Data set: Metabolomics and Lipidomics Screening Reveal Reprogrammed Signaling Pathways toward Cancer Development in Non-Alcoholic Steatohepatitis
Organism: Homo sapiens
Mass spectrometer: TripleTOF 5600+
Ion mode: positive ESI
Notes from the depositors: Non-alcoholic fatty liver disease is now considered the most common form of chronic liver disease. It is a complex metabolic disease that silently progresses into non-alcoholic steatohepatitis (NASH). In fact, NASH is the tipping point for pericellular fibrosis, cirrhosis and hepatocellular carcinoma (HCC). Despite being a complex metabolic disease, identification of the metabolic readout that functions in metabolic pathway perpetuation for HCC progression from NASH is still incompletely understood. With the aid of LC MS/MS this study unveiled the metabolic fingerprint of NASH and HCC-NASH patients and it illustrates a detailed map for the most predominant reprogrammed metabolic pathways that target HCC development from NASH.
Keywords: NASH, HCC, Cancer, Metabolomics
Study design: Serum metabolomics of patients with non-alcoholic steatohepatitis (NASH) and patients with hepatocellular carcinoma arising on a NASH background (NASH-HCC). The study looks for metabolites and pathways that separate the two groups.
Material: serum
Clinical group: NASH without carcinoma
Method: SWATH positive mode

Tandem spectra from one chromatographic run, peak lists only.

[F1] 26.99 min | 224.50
| m/z | rel. int. |
|---|---|
| 91.054 | 384 |
| 93.069 | 523 |
| 112.050 | 623 |
| 112.894 | 500 |
| 118.085 | 628 |
| 149.023 | 830 |
| 159.067 | 519 |
| 163.040 | 347 |
| 165.055 | 732 |
| 202.179 | 576 |
| 203.053 | 580 |
| 205.158 | 999 |
| 220.180 | 485 |
| 222.112 | 585 |

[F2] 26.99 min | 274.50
| m/z | rel. int. |
|---|---|
| 104.108 | 118 |
| 112.896 | 41 |
| 125.000 | 67 |
| 149.024 | 999 |
| 150.029 | 159 |
| 205.088 | 67 |
| 258.112 | 196 |

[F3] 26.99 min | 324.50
| m/z | rel. int. |
|---|---|
| 112.052 | 152 |
| 112.896 | 999 |
| 114.895 | 458 |
| 184.073 | 291 |
| 196.868 | 159 |
| 203.054 | 236 |
| 219.030 | 245 |
| 264.267 | 220 |
| 279.089 | 157 |
| 301.141 | 392 |
| 303.216 | 182 |
| 305.154 | 203 |
| 313.271 | 180 |
| 319.137 | 228 |

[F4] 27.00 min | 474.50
| m/z | rel. int. |
|---|---|
| 112.897 | 686 |
| 184.075 | 391 |
| 207.033 | 339 |
| 221.084 | 429 |
| 322.348 | 664 |
| 340.361 | 437 |
| 341.017 | 999 |
| 342.021 | 515 |
| 429.088 | 600 |
| 445.126 | 566 |
| 446.127 | 343 |
| 463.362 | 314 |
| 465.351 | 414 |
| 467.306 | 285 |

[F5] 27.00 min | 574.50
| m/z | rel. int. |
|---|---|
| 184.073 | 385 |
| 377.344 | 617 |
| 403.358 | 230 |
| 405.373 | 999 |
| 406.378 | 485 |
| 545.385 | 221 |
| 550.628 | 967 |
| 551.633 | 412 |
| 552.404 | 902 |
| 553.405 | 446 |
| 569.434 | 632 |
| 570.440 | 570 |
| 571.435 | 225 |
| 572.465 | 328 |

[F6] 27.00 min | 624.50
| m/z | rel. int. |
|---|---|
| 341.305 | 670 |
| 355.072 | 456 |
| 431.389 | 192 |
| 447.386 | 315 |
| 600.506 | 184 |
| 601.516 | 999 |
| 602.520 | 493 |
| 603.536 | 810 |
| 604.535 | 468 |
| 605.548 | 182 |
| 609.450 | 213 |
| 610.187 | 652 |
| 611.183 | 384 |
| 612.175 | 288 |

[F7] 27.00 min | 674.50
| m/z | rel. int. |
|---|---|
| 184.073 | 741 |
| 429.085 | 203 |
| 649.471 | 319 |
| 651.529 | 999 |
| 652.540 | 601 |
| 653.434 | 292 |
| 653.549 | 456 |
| 654.534 | 288 |
| 655.459 | 276 |
| 659.489 | 392 |
| 663.437 | 290 |
| 664.454 | 252 |
| 667.517 | 270 |
| 670.470 | 216 |

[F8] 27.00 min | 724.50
| m/z | rel. int. |
|---|---|
| 184.073 | 816 |
| 185.077 | 161 |
| 542.492 | 42 |
| 666.488 | 66 |
| 682.460 | 81 |
| 685.559 | 42 |
| 703.574 | 999 |
| 704.579 | 739 |
| 705.583 | 369 |
| 706.589 | 121 |
| 717.585 | 58 |
| 719.549 | 43 |

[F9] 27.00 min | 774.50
| m/z | rel. int. |
|---|---|
| 184.074 | 720 |
| 185.078 | 124 |
| 755.600 | 98 |
| 756.554 | 275 |
| 757.561 | 177 |
| 758.570 | 188 |
| 759.585 | 149 |
| 760.587 | 999 |
| 761.592 | 526 |
| 762.596 | 164 |
| 768.578 | 149 |
| 769.569 | 115 |
| 770.568 | 108 |
| 772.582 | 97 |

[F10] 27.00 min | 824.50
| m/z | rel. int. |
|---|---|
| 184.073 | 358 |
| 804.548 | 168 |
| 805.555 | 108 |
| 806.563 | 999 |
| 807.568 | 576 |
| 808.573 | 244 |
| 809.580 | 95 |
| 810.594 | 329 |
| 811.621 | 263 |
| 812.617 | 109 |
| 813.629 | 83 |
| 820.522 | 248 |
| 821.523 | 112 |
| 822.523 | 93 |

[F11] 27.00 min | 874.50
| m/z | rel. int. |
|---|---|
| 575.504 | 416 |
| 576.503 | 194 |
| 599.501 | 343 |
| 601.518 | 652 |
| 602.521 | 315 |
| 603.533 | 442 |
| 604.534 | 252 |
| 625.522 | 163 |
| 627.533 | 999 |
| 628.536 | 550 |
| 629.544 | 187 |
| 857.515 | 212 |
| 859.531 | 176 |
| 861.547 | 176 |

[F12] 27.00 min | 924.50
| m/z | rel. int. |
|---|---|
| 625.518 | 138 |
| 626.520 | 65 |
| 627.534 | 999 |
| 628.538 | 655 |
| 629.542 | 217 |
| 651.529 | 73 |
| 887.561 | 200 |
| 888.564 | 118 |
| 904.585 | 118 |
| 905.589 | 95 |
| 907.531 | 78 |
| 909.545 | 410 |
| 910.549 | 221 |
| 911.562 | 110 |
